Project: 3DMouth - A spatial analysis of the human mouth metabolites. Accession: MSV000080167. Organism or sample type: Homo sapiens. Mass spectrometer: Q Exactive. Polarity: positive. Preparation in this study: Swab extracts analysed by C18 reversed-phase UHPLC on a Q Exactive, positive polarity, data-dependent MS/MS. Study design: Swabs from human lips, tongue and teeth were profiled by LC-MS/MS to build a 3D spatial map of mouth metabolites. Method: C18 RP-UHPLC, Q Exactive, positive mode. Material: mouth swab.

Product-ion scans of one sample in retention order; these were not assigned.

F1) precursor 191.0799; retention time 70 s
    mz=167.977 int=100
    mz=139.982 int=69
    mz=116.966 int=45
    mz=149.071 int=29
    mz=173.081 int=22
    mz=175.086 int=17
    mz=105.963 int=16
    mz=168.980 int=14
    mz=101.060 int=12
    mz=175.053 int=11

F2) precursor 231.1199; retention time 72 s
    mz=231.124 int=100
    mz=208.958 int=4
    mz=214.062 int=3
    mz=84.960 int=3
    mz=171.067 int=2
    mz=210.924 int=2
    mz=192.914 int=1
    mz=213.066 int=1
    mz=226.970 int=1

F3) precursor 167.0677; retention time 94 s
    mz=84.960 int=100
    mz=116.966 int=65
    mz=139.984 int=47
    mz=102.972 int=30
    mz=126.091 int=24
    mz=120.982 int=19
    mz=144.961 int=15
    mz=149.071 int=11
    mz=167.070 int=10
    mz=143.997 int=8

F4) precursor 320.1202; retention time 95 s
    mz=232.072 int=100
    mz=214.061 int=92
    mz=261.134 int=74
    mz=303.099 int=37
    mz=188.082 int=23
    mz=289.128 int=23
    mz=87.045 int=18
    mz=129.053 int=18
    mz=251.084 int=17
    mz=293.117 int=17

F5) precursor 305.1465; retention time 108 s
    mz=145.073 int=100
    mz=253.882 int=25
    mz=189.066 int=20
    mz=208.062 int=18
    mz=263.908 int=14
    mz=87.046 int=11
    mz=157.085 int=11
    mz=91.927 int=10
    mz=234.126 int=9
    mz=112.061 int=9

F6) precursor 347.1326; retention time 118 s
    mz=347.131 int=100
    mz=303.107 int=2
    mz=259.082 int=1
    mz=231.086 int=1
    mz=204.137 int=1
    mz=295.118 int=1
    mz=235.968 int=1
    mz=106.853 int=1

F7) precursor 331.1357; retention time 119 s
    mz=331.136 int=100
    mz=245.103 int=1

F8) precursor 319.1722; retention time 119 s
    mz=319.172 int=100

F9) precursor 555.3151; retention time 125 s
    mz=289.152 int=100
    mz=290.155 int=20
    mz=145.074 int=15
    mz=189.066 int=7

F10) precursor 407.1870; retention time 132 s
    mz=407.187 int=100
    mz=319.122 int=6
    mz=389.188 int=4
    mz=155.072 int=2
    mz=140.069 int=2
    mz=84.045 int=2
    mz=326.688 int=1
    mz=217.109 int=1
    mz=110.072 int=1
    mz=323.885 int=1

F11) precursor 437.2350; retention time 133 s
    mz=437.235 int=100
    mz=436.218 int=1

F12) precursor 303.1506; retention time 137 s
    mz=100.076 int=100
    mz=155.070 int=26
    mz=101.079 int=7
    mz=88.040 int=7

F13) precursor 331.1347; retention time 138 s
    mz=331.139 int=100
    mz=299.110 int=61
    mz=300.119 int=10
    mz=149.062 int=3
    mz=259.084 int=2
    mz=124.077 int=2

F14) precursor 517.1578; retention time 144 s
    mz=301.059 int=100
    mz=319.070 int=36
    mz=302.062 int=14
    mz=320.073 int=5
    mz=273.064 int=3

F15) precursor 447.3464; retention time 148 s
    mz=301.059 int=100
    mz=319.070 int=39
    mz=273.070 int=6
    mz=229.039 int=4
    mz=163.030 int=4
    mz=151.089 int=3

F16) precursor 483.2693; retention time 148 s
    mz=167.081 int=100
    mz=83.086 int=20
    mz=249.159 int=12
    mz=149.071 int=12
    mz=168.085 int=9
    mz=193.097 int=3

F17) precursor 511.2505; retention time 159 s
    mz=511.251 int=100

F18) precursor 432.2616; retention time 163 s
    mz=103.076 int=100
    mz=155.070 int=98
    mz=147.101 int=26
    mz=173.081 int=22
    mz=147.047 int=20
    mz=111.044 int=14
    mz=217.107 int=13
    mz=191.073 int=13
    mz=135.047 int=11
    mz=179.073 int=10

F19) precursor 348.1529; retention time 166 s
    mz=348.153 int=100
    mz=232.069 int=48
    mz=188.079 int=24
    mz=175.045 int=14
    mz=233.072 int=6
    mz=214.059 int=3
    mz=157.084 int=3
    mz=331.126 int=2
    mz=189.082 int=2
    mz=176.047 int=2

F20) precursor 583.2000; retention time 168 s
    mz=303.095 int=100
    mz=304.098 int=18

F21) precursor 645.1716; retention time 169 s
    mz=365.065 int=100
    mz=191.022 int=91
    mz=163.028 int=61
    mz=383.076 int=19
    mz=366.068 int=19
    mz=181.038 int=18
    mz=209.033 int=17
    mz=119.002 int=7
    mz=145.017 int=6
    mz=192.026 int=6

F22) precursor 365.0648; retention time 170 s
    mz=191.023 int=100
    mz=163.028 int=94
    mz=365.065 int=39
    mz=181.038 int=28
    mz=209.033 int=20
    mz=119.002 int=16
    mz=84.960 int=9
    mz=145.017 int=8
    mz=137.012 int=8
    mz=192.026 int=6

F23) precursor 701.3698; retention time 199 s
    mz=701.371 int=100
    mz=679.851 int=1

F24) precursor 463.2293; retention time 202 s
    mz=463.230 int=100
    mz=238.096 int=3

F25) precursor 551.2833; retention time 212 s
    mz=551.283 int=100
    mz=103.077 int=1

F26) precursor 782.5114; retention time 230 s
    mz=103.076 int=100
    mz=147.102 int=41
    mz=219.076 int=14
    mz=89.060 int=13
    mz=133.086 int=9
    mz=104.079 int=5
    mz=117.091 int=4
    mz=87.045 int=4
    mz=177.112 int=3

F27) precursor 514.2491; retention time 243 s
    mz=155.070 int=100
    mz=433.206 int=75
    mz=83.061 int=31
    mz=173.081 int=26
    mz=217.107 int=24
    mz=488.249 int=15
    mz=111.044 int=13
    mz=219.076 int=12
    mz=389.180 int=12
    mz=434.210 int=12

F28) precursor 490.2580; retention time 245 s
    mz=155.070 int=100
    mz=433.206 int=55
    mz=84.045 int=35
    mz=173.081 int=31
    mz=434.210 int=25
    mz=217.107 int=21
    mz=389.179 int=17
    mz=111.044 int=15
    mz=156.073 int=15
    mz=276.095 int=8

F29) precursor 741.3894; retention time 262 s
    mz=155.070 int=100
    mz=173.081 int=40
    mz=217.107 int=30
    mz=89.060 int=28
    mz=111.044 int=17
    mz=261.133 int=16
    mz=133.086 int=14
    mz=389.180 int=12
    mz=433.206 int=9
    mz=156.073 int=9

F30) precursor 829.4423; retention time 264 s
    mz=155.070 int=100
    mz=173.081 int=39
    mz=89.060 int=32
    mz=217.107 int=27
    mz=133.086 int=16
    mz=111.044 int=16
    mz=261.133 int=15
    mz=389.180 int=10
    mz=137.060 int=9
    mz=156.073 int=9

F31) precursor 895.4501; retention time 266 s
    mz=895.450 int=100
    mz=155.072 int=1

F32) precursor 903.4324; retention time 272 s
    mz=155.070 int=100
    mz=217.107 int=39
    mz=259.107 int=33
    mz=173.081 int=28
    mz=193.097 int=22
    mz=433.206 int=21
    mz=365.170 int=19
    mz=111.044 int=19
    mz=149.071 int=16
    mz=261.133 int=11

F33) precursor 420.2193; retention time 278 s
    mz=155.070 int=100
    mz=173.081 int=73
    mz=156.073 int=65
    mz=111.044 int=55
    mz=174.084 int=51
    mz=157.075 int=48
    mz=175.086 int=47
    mz=219.112 int=39
    mz=218.110 int=32
    mz=129.055 int=32

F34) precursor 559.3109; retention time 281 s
    mz=167.081 int=100
    mz=359.135 int=39
    mz=149.071 int=19
    mz=123.092 int=16
    mz=168.085 int=10
    mz=360.138 int=8
    mz=441.213 int=7
    mz=83.086 int=7
    mz=315.145 int=5
    mz=155.070 int=4

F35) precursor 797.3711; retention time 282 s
    mz=155.070 int=100
    mz=259.107 int=43
    mz=173.081 int=32
    mz=217.107 int=23
    mz=111.044 int=19
    mz=797.369 int=19
    mz=193.097 int=17
    mz=156.073 int=12
    mz=303.133 int=11
    mz=231.113 int=10

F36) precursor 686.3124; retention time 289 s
    mz=155.070 int=100
    mz=219.076 int=72
    mz=217.107 int=52
    mz=173.081 int=45
    mz=389.180 int=28
    mz=669.286 int=25
    mz=261.133 int=23
    mz=111.044 int=17
    mz=433.206 int=15
    mz=281.113 int=13

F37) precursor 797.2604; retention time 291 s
    mz=361.117 int=100
    mz=251.080 int=76
    mz=471.153 int=23
    mz=273.064 int=19
    mz=362.120 int=18
    mz=252.083 int=7
    mz=155.070 int=7
    mz=163.028 int=7
    mz=472.157 int=6
    mz=317.091 int=6

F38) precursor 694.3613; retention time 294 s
    mz=155.070 int=100
    mz=649.306 int=31
    mz=217.107 int=29
    mz=173.081 int=25
    mz=111.044 int=15
    mz=156.074 int=10
    mz=83.050 int=6
    mz=650.310 int=6
    mz=261.133 int=5
    mz=389.180 int=4

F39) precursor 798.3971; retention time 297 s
    mz=155.070 int=100
    mz=173.081 int=32
    mz=217.107 int=28
    mz=259.107 int=21
    mz=111.044 int=17
    mz=781.383 int=11
    mz=156.073 int=10
    mz=261.134 int=7
    mz=433.206 int=7
    mz=83.050 int=7

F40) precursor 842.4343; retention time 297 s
    mz=155.070 int=100
    mz=173.081 int=36
    mz=217.107 int=29
    mz=111.044 int=15
    mz=89.060 int=10
    mz=261.133 int=9
    mz=825.410 int=9
    mz=156.073 int=9
    mz=433.206 int=7
    mz=389.180 int=6

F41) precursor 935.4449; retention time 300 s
    mz=935.445 int=100
    mz=155.072 int=1

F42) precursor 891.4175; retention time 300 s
    mz=891.419 int=100
    mz=155.072 int=1

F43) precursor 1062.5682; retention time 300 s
    mz=155.070 int=100
    mz=173.081 int=38
    mz=217.107 int=31
    mz=89.060 int=21
    mz=111.044 int=15
    mz=261.133 int=14
    mz=133.086 int=12
    mz=137.060 int=8
    mz=156.073 int=8
    mz=433.206 int=8

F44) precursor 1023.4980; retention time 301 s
    mz=1023.497 int=100
    mz=155.070 int=2
    mz=156.076 int=1
    mz=376.139 int=1

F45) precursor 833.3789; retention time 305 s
    mz=155.070 int=100
    mz=833.377 int=51
    mz=173.081 int=42
    mz=111.044 int=41
    mz=217.107 int=39
    mz=129.055 int=17
    mz=229.107 int=14
    mz=433.207 int=13
    mz=83.050 int=10
    mz=389.180 int=9

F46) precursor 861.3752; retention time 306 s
    mz=155.070 int=100
    mz=219.076 int=41
    mz=149.071 int=34
    mz=217.107 int=33
    mz=365.170 int=31
    mz=193.097 int=31
    mz=259.107 int=30
    mz=173.081 int=26
    mz=111.044 int=21
    mz=433.207 int=14

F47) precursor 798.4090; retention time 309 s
    mz=155.070 int=100
    mz=173.081 int=32
    mz=217.107 int=30
    mz=693.332 int=15
    mz=433.207 int=15
    mz=111.044 int=13
    mz=261.133 int=12
    mz=649.306 int=9
    mz=156.074 int=8
    mz=694.336 int=7

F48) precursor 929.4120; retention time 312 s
    mz=155.070 int=100
    mz=219.076 int=42
    mz=217.107 int=41
    mz=173.081 int=30
    mz=111.044 int=19
    mz=433.207 int=18
    mz=156.073 int=9
    mz=261.133 int=8
    mz=649.306 int=8
    mz=389.180 int=7

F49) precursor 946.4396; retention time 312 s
    mz=155.070 int=100
    mz=219.076 int=45
    mz=217.107 int=42
    mz=173.081 int=30
    mz=433.206 int=22
    mz=111.044 int=18
    mz=649.306 int=11
    mz=929.411 int=10
    mz=261.133 int=9
    mz=156.073 int=9

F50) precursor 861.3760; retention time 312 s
    mz=155.070 int=100
    mz=219.076 int=46
    mz=217.107 int=42
    mz=259.107 int=41
    mz=149.071 int=40
    mz=365.170 int=34
    mz=173.081 int=32
    mz=193.097 int=30
    mz=111.044 int=26
    mz=433.206 int=19

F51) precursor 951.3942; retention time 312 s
    mz=951.393 int=100
    mz=907.404 int=2
    mz=155.070 int=1
    mz=908.404 int=1
    mz=777.348 int=1
    mz=759.359 int=1
    mz=473.209 int=1

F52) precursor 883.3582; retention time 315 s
    mz=883.357 int=100
    mz=155.070 int=13
    mz=217.107 int=5
    mz=173.081 int=5
    mz=219.076 int=5
    mz=709.315 int=3
    mz=735.290 int=2
    mz=111.044 int=2
    mz=433.206 int=2
    mz=389.180 int=2

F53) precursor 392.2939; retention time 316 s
    mz=392.294 int=100
    mz=310.216 int=59
    mz=149.023 int=37
    mz=311.219 int=15
    mz=150.027 int=9
    mz=155.070 int=7
    mz=293.185 int=5
    mz=167.034 int=4
    mz=83.086 int=3
    mz=275.175 int=3

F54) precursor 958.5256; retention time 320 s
    mz=155.070 int=100
    mz=173.081 int=68
    mz=217.107 int=37
    mz=633.311 int=29
    mz=111.044 int=24
    mz=123.080 int=18
    mz=89.060 int=14
    mz=129.055 int=13
    mz=149.071 int=12
    mz=389.180 int=11

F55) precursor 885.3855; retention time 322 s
    mz=155.070 int=100
    mz=219.076 int=46
    mz=217.107 int=37
    mz=173.081 int=35
    mz=111.044 int=16
    mz=389.180 int=12
    mz=433.207 int=12
    mz=261.133 int=10
    mz=156.073 int=9
    mz=325.139 int=7

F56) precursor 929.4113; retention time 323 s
    mz=155.070 int=100
    mz=219.076 int=47
    mz=217.107 int=40
    mz=173.081 int=29
    mz=433.206 int=22
    mz=111.044 int=20
    mz=649.306 int=11
    mz=261.133 int=9
    mz=281.113 int=9
    mz=156.073 int=9

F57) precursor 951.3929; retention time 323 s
    mz=951.393 int=100
    mz=907.407 int=2
    mz=908.403 int=1
    mz=759.347 int=1
    mz=155.072 int=1
    mz=473.197 int=1
    mz=777.356 int=1

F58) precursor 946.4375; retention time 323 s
    mz=155.070 int=100
    mz=219.076 int=50
    mz=217.107 int=45
    mz=173.081 int=31
    mz=433.206 int=27
    mz=111.044 int=17
    mz=649.306 int=13
    mz=261.133 int=11
    mz=281.113 int=11
    mz=435.174 int=9

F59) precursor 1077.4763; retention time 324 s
    mz=155.070 int=100
    mz=219.076 int=36
    mz=217.107 int=35
    mz=259.107 int=31
    mz=173.081 int=30
    mz=149.071 int=28
    mz=193.097 int=23
    mz=111.044 int=20
    mz=365.170 int=19
    mz=433.206 int=13

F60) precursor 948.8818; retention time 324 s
    mz=155.070 int=100
    mz=484.183 int=97
    mz=484.684 int=62
    mz=219.076 int=44
    mz=217.107 int=33
    mz=156.073 int=28
    mz=173.081 int=25
    mz=485.186 int=24
    mz=220.080 int=18
    mz=111.044 int=18
